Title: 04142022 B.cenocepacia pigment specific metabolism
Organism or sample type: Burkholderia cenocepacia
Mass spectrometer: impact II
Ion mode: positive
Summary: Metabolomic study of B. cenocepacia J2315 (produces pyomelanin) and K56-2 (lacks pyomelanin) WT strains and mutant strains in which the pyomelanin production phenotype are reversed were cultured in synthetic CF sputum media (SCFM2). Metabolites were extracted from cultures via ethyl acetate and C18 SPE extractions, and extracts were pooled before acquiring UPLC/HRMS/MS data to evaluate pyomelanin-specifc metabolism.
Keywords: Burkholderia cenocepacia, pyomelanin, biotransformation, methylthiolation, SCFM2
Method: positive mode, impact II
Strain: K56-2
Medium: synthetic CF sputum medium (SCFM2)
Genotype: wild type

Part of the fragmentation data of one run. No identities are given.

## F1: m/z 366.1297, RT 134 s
++++ (above 70% of base peak): 192.0769
++ (10-30%): 150.0666; 193.0796
+ (below 10%): 149.0585; 366.1309

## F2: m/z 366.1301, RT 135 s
++++ (above 70% of base peak): 192.0768
++ (10-30%): 150.0660; 193.0805
+ (below 10%): 86.0966; 149.0585

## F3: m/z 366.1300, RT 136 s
++++ (above 70% of base peak): 192.0771
++ (10-30%): 150.0663; 193.0800
+ (below 10%): 149.0585; 366.1313

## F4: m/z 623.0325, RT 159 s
++++ (above 70% of base peak): 540.0048; 623.0318
+++ (30-70%): 393.9725
++ (10-30%): 291.1449; 331.9523; 351.9590; 415.9732; 477.9907; 558.0168

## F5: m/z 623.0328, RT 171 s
++++ (above 70% of base peak): 623.0308
+++ (30-70%): 477.9905; 540.0057
++ (10-30%): 289.9432; 291.1437; 331.9528; 393.9704; 413.9792; 455.9846; 475.9938; 558.0165

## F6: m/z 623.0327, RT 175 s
++++ (above 70% of base peak): 540.0061; 623.0316
+++ (30-70%): 393.9689; 475.9964; 477.9898; 558.0168
++ (10-30%): 125.9921; 331.9554; 413.9760

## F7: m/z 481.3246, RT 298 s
++++ (above 70% of base peak): 252.1570
+++ (30-70%): 250.1421
++ (10-30%): 253.1599
+ (below 10%): 86.0962; 120.0805; 234.1460; 251.1266

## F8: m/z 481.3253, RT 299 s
++++ (above 70% of base peak): 252.1575
++ (10-30%): 250.1412; 253.1598
+ (below 10%): 86.0964; 251.1260

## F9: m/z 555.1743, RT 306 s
++++ (above 70% of base peak): 124.9909
+++ (30-70%): 143.0016; 383.1014
++ (10-30%): 161.0129; 211.0277; 229.0395; 229.1561; 247.0491; 297.0645; 326.2082; 401.1113
+ (below 10%): 70.0656; 86.0971; 179.0225; 200.1390; 315.0742; 327.2129; 384.1053

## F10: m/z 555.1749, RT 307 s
++++ (above 70% of base peak): 124.9909
+++ (30-70%): 143.0015; 211.0278; 383.1009
++ (10-30%): 161.0124; 229.0387; 229.1539; 247.0501; 297.0642; 326.2075; 401.1122
+ (below 10%): 70.0651; 86.0970; 125.9948; 200.1391; 315.0763; 327.2094; 384.1055

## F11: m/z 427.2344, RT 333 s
++++ (above 70% of base peak): 163.0870
+++ (30-70%): 181.0978; 234.1611; 262.1548
++ (10-30%): 164.0906
+ (below 10%): 182.1022; 235.1619; 263.1569; 427.2309

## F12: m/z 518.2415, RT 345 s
++++ (above 70% of base peak): 288.0894
++ (10-30%): 112.1118; 239.1763; 273.0656; 289.0905
+ (below 10%): 98.0966; 120.0803; 211.1809; 252.1591; 266.1070; 290.0856

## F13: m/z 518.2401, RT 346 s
++++ (above 70% of base peak): 288.0889
++ (10-30%): 112.1120; 239.1756; 252.1605; 273.0662; 289.0923
+ (below 10%): 98.0965; 120.0806; 211.1802; 253.1395; 266.1066

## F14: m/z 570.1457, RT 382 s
++++ (above 70% of base peak): 260.0199; 278.0308
++ (10-30%): 261.0232; 279.0331
+ (below 10%): 86.0962; 262.0148; 280.0257; 297.1676; 570.1461

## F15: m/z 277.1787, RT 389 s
++++ (above 70% of base peak): 277.1773
++ (10-30%): 144.0442; 261.1465

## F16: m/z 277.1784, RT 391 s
++++ (above 70% of base peak): 277.1779
+++ (30-70%): 144.0439; 261.1452

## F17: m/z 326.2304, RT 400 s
++++ (above 70% of base peak): 326.2299
++ (10-30%): 325.2006

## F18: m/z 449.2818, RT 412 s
++++ (above 70% of base peak): 235.1304
+++ (30-70%): 137.0459; 237.1461
++ (10-30%): 236.1335; 449.2760
+ (below 10%): 89.0596; 136.0613; 234.1447; 238.1474

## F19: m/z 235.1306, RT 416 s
++++ (above 70% of base peak): 235.1301
+ (below 10%): 121.0647

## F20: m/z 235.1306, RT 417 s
++++ (above 70% of base peak): 235.1304
+ (below 10%): 91.0534; 121.0640

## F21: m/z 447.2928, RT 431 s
++++ (above 70% of base peak): 447.2921
+++ (30-70%): 137.0457
+ (below 10%): 134.0445; 136.0609; 431.2641

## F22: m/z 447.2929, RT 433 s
++++ (above 70% of base peak): 447.2921
++ (10-30%): 137.0463
+ (below 10%): 134.0448

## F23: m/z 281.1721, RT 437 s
++++ (above 70% of base peak): 281.1721
++ (10-30%): 279.1566

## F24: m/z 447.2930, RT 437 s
++++ (above 70% of base peak): 447.2928
++ (10-30%): 137.0460
+ (below 10%): 136.0622

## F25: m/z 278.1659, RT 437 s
++++ (above 70% of base peak): 81.0705; 93.0705; 95.0856; 149.0228; 223.1694
+++ (30-70%): 121.1012

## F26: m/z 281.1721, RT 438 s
++++ (above 70% of base peak): 281.1722
++ (10-30%): 279.1566

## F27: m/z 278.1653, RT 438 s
++++ (above 70% of base peak): 81.0700; 149.0239; 223.1692
+++ (30-70%): 95.0853; 107.0852

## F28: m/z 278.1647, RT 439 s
++++ (above 70% of base peak): 79.0535; 95.0864; 158.0766; 163.1474
+++ (30-70%): 149.0238

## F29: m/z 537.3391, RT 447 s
++++ (above 70% of base peak): 279.1571
++ (10-30%): 280.1606; 281.1719
+ (below 10%): 282.1759

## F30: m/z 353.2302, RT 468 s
++++ (above 70% of base peak): 353.2297
++ (10-30%): 351.2141
+ (below 10%): 81.0704

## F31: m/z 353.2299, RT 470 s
++++ (above 70% of base peak): 353.2295
+ (below 10%): 351.2153

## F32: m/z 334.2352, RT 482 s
++++ (above 70% of base peak): 334.2348
++ (10-30%): 91.0542
+ (below 10%): 95.0857

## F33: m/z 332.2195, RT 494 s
++++ (above 70% of base peak): 332.2194
+ (below 10%): 95.0857

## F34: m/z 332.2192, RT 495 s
++++ (above 70% of base peak): 332.2198
+ (below 10%): 95.0855; 109.1023

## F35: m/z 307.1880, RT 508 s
++++ (above 70% of base peak): 307.1879
++ (10-30%): 305.1721

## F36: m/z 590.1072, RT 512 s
++++ (above 70% of base peak): 76.0758
+++ (30-70%): 168.0118; 305.1734; 307.1882; 552.5723; 581.1005; 590.1074
++ (10-30%): 186.0219; 308.0176; 326.0266; 348.0480; 366.0600; 523.5505; 543.5663; 544.0679; 553.0740; 553.5756; 561.0857; 572.0941; 572.5953; 581.6011; 582.1001; 582.6030
+ (below 10%): 182.0266; 219.0582; 288.0088; 306.1762; 308.1924; 309.1296; 320.0531; 358.0112; 379.0320; 544.5680; 552.0799; 554.0721; 562.0873

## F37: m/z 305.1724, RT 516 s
++++ (above 70% of base peak): 305.1724

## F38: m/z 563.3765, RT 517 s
++++ (above 70% of base peak): 563.3757
++ (10-30%): 279.1568; 309.1320
+ (below 10%): 278.1168; 305.1721; 307.1875

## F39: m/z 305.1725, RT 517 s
++++ (above 70% of base peak): 305.1724

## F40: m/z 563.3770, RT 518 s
++++ (above 70% of base peak): 563.3762
++ (10-30%): 279.1566; 309.1316
+ (below 10%): 307.1885
